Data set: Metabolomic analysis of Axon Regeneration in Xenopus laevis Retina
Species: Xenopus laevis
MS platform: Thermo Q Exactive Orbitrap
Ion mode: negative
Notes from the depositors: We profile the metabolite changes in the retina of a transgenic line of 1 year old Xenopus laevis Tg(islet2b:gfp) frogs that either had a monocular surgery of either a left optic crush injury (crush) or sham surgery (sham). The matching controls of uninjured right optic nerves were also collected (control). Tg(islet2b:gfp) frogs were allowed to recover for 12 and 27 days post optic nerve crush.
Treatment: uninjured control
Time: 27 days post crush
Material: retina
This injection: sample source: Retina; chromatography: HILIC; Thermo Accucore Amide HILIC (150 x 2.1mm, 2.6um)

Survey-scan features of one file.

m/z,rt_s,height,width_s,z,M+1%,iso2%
199.809,58,2.6e3,19,-,-,-
170.832,58,2.4e3,16,-,-,-
318.798,58,1.9e3,8,-,-,-
328.827,58,1.8e3,13,-,-,-
87.713,58,1.8e3,65,-,-,-
91.876,58,1.6e3,23,-,-,-
423.223,58,1.3e3,9,-,-,-
232.764,59,7.9e3,18,-,-,-
234.761,59,6.5e3,16,-,-,-
87.710,59,2.9e3,7,-,-,-
182.996,59,2.5e3,15,-,-,-
122.975,59,1.9e3,12,-,-,-
80.974,59,1.4e3,8,-,-,-
326.903,61,2.8e3,18,-,-,-
143.864,61,2.0e3,16,-,-,-
110.933,61,1.7e3,7,-,-,-
187.041,61,1.3e3,13,-,-,-
248.960,62,2.9e4,6,-,-,-
161.842,62,2.9e4,14,1,15,84
137.008,62,2.9e4,3,-,-,-
148.006,62,2.7e4,20,-,-,-
68.994,62,2.7e4,6,-,-,-
421.227,62,2.3e4,4,1,25,-
138.859,62,2.2e4,15,-,-,-
189.931,62,1.6e4,6,-,-,-
316.948,62,1.4e4,4,-,-,-
182.896,62,1.3e4,13,-,-,-
129.975,62,1.2e4,4,-,-,-
135.970,62,1.2e4,6,-,-,-
191.854,62,1.1e4,15,-,-,-
231.931,62,1.1e4,14,-,-,-
258.916,62,1.1e4,14,-,-,-
112.982,62,1.0e4,7,-,-,-
325.184,62,9.5e3,6,-,-,-
128.877,62,8.5e3,13,-,-,-
264.935,62,7.9e3,15,-,-,-
384.936,62,6.9e3,4,-,-,-
311.169,62,6.7e3,7,-,-,-
196.946,62,6.2e3,7,-,-,-
226.801,62,5.9e3,13,-,-,-
